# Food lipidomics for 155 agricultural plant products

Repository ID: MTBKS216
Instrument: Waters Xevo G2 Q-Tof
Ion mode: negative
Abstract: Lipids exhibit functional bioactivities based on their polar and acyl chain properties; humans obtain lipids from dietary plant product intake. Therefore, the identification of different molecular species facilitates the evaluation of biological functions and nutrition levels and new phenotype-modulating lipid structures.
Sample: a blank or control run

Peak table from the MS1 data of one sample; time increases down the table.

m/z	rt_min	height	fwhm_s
182.837	10.70	1.5e2	1
146.967	10.70	4.3e2	3
231.933	10.70	1.9e2	2
191.858	10.70	2.3e2	1
318.708	10.71	2.9e2	2
324.709	10.71	1.8e2	1
100.935	10.72	2.9e2	3
669.451	10.72	2.4e2	1
695.448	10.72	1.5e2	2
257.819	10.73	4.1e2	1
130.038	10.73	2.1e2	2
134.035	10.73	2.6e2	5
106.039	10.73	2.3e2	3
204.931	10.73	1.6e2	3
492.103	10.73	1.4e2	3
219.842	10.74	3.5e2	2
695.459	10.74	2.1e2	2
693.449	10.75	1.4e2	2
123.058	10.75	4.2e2	2
158.973	10.75	2.7e2	3
324.708	10.76	2.4e2	2
157.050	10.76	1.8e2	2
121.035	10.77	3.3e2	3
219.848	10.77	2.7e2	2
174.858	10.78	2.4e2	2
139.010	10.78	2.1e2	3
182.834	10.78	1.4e2	3
107.023	10.78	2.9e2	2
127.051	10.78	2.3e2	2
142.884	10.78	2.1e2	4
136.050	10.79	3.5e2	2
257.820	10.79	2.3e2	3
100.930	10.79	1.8e2	3
670.452	10.80	1.6e2	4
199.805	10.80	2.5e2	3
110.041	10.80	1.8e2	1
139.052	10.80	1.3e2	3
124.054	10.81	2.4e2	2
107.022	10.81	1.6e2	2
322.715	10.82	3.6e2	2
106.040	10.82	2.6e2	2
136.043	10.82	2.2e2	2
344.184	10.82	1.6e2	2
121.038	10.82	1.4e2	2
318.713	10.82	2.0e2	3
138.021	10.82	1.9e2	3
221.842	10.82	1.9e2	4
130.040	10.83	1.8e2	2
136.052	10.84	2.1e2	1
671.461	10.85	3.2e2	2
169.877	10.85	1.4e2	2
139.006	10.85	1.6e2	2
142.875	10.86	4.3e2	2
187.942	10.86	3.4e2	2
758.441	10.86	1.5e2	1
100.935	10.87	2.5e2	3
139.008	10.87	1.4e2	3
142.880	10.89	3.4e2	3
320.713	10.89	2.6e2	3
243.903	10.89	3.0e2	2
199.805	10.89	2.8e2	3
137.009	10.89	1.6e2	1
494.108	10.90	2.9e2	1
671.467	10.91	3.2e2	2
177.862	10.91	2.7e2	2
134.037	10.91	2.2e2	2
299.204	10.91	3.8e2	6
107.026	10.91	1.8e2	3
221.835	10.91	1.4e2	2
124.049	10.93	1.7e2	2
199.801	10.94	2.8e2	2
187.938	10.94	2.8e2	2
219.846	10.94	3.9e2	7
231.928	10.94	3.1e2	2
324.713	10.94	2.6e2	5
158.973	10.95	3.7e2	1
148.052	10.95	2.4e2	1
671.465	10.95	3.2e2	4
243.901	10.96	2.6e2	3
669.447	10.96	2.2e2	1
299.198	10.96	3.9e2	3
136.052	10.96	2.2e2	2
107.025	10.96	2.1e2	2
231.940	10.96	1.4e2	3
182.838	10.97	1.7e2	2
300.203	10.97	1.5e2	1
158.978	10.98	3.7e2	1
100.931	10.98	3.0e2	2
257.816	10.98	1.7e2	3
158.973	10.99	2.4e2	1
130.042	10.99	4.5e2	1
150.068	11.00	2.1e2	2
669.439	11.00	2.2e2	3
158.976	11.01	2.8e2	1
110.043	11.01	1.9e2	1
136.049	11.01	1.9e2	3
106.041	11.02	3.9e2	1
318.718	11.02	2.0e2	1
255.822	11.02	1.9e2	1
672.458	11.02	1.4e2	2
199.804	11.03	3.2e2	2
181.941	11.03	1.4e2	2
182.838	11.04	1.9e2	2
106.037	11.04	1.5e2	2
144.876	11.04	3.5e2	2
123.056	11.04	1.7e2	3
324.716	11.04	1.7e2	2
136.050	11.04	1.7e2	3
180.861	11.05	1.7e2	1
695.450	11.06	4.0e2	3
221.845	11.06	2.9e2	3
494.099	11.06	1.8e2	3
492.106	11.06	2.4e2	2
124.054	11.06	1.8e2	3
137.032	11.07	2.2e2	2
199.808	11.08	3.0e2	2
139.009	11.09	3.2e2	1
142.882	11.09	3.2e2	1
137.037	11.09	2.0e2	1
320.718	11.09	4.1e2	1
179.861	11.10	1.7e2	2
107.025	11.10	1.6e2	4
100.934	11.10	3.9e2	2
130.990	11.10	1.4e2	1
134.035	11.11	2.1e2	2
673.482	11.11	1.9e2	3
130.040	11.11	4.4e2	2
199.804	11.11	2.7e2	1
219.844	11.12	3.6e2	3
134.038	11.12	2.4e2	3
182.862	11.12	1.7e2	3
693.429	11.13	1.6e2	1
195.813	11.13	3.0e2	2
147.063	11.14	1.3e2	2
119.946	11.14	3.0e2	2
219.849	11.14	2.4e2	3
199.805	11.15	2.6e2	6
123.055	11.16	2.7e2	5
669.443	11.16	4.2e2	3
197.804	11.16	3.1e2	3
146.880	11.16	1.6e2	2
107.021	11.16	1.6e2	2
130.992	11.16	1.6e2	2
110.033	11.16	1.5e2	1
318.710	11.16	4.2e2	2
324.714	11.16	2.1e2	2
137.034	11.16	1.5e2	2
125.032	11.17	2.0e2	2
209.951	11.17	1.7e2	3
255.825	11.17	2.8e2	2
245.942	11.17	1.4e2	1
100.932	11.18	2.4e2	4
137.010	11.18	1.7e2	2
180.860	11.18	1.6e2	3
198.940	11.18	1.5e2	2
754.430	11.19	2.4e2	2
243.896	11.19	2.1e2	1
299.202	11.19	3.7e2	4
187.943	11.19	2.3e2	2
146.962	11.20	4.2e2	3
430.627	11.20	1.5e2	2
106.042	11.20	1.4e2	2
158.976	11.21	3.8e2	2
695.477	11.21	2.4e2	3
119.941	11.21	1.9e2	2
221.840	11.21	2.5e2	2
257.818	11.22	2.0e2	1
158.978	11.22	1.7e2	2
179.859	11.22	1.5e2	1
255.824	11.23	1.6e2	1
123.058	11.23	1.6e2	2
221.835	11.24	3.2e2	2
182.837	11.24	1.9e2	2
130.039	11.24	1.5e2	2
673.488	11.24	3.0e2	2
670.448	11.24	2.8e2	2
106.037	11.24	2.7e2	2
110.035	11.24	1.6e2	3
137.010	11.24	1.5e2	2
320.716	11.25	3.8e2	3
219.845	11.25	3.2e2	6
181.935	11.25	1.7e2	2
160.897	11.25	1.4e2	1
144.881	11.25	4.1e2	1
142.883	11.25	3.4e2	1
119.946	11.25	1.4e2	3
695.462	11.26	2.8e2	3
124.047	11.26	1.5e2	2
231.939	11.26	1.6e2	2
160.890	11.27	1.6e2	1
243.903	11.28	3.3e2	3
671.462	11.28	2.9e2	3
130.994	11.28	2.3e2	2
201.960	11.28	1.5e2	2
110.039	11.29	1.7e2	1
182.856	11.29	1.6e2	4
672.465	11.30	1.9e2	3
123.055	11.30	1.7e2	4
322.721	11.30	2.1e2	3
119.944	11.30	2.0e2	2
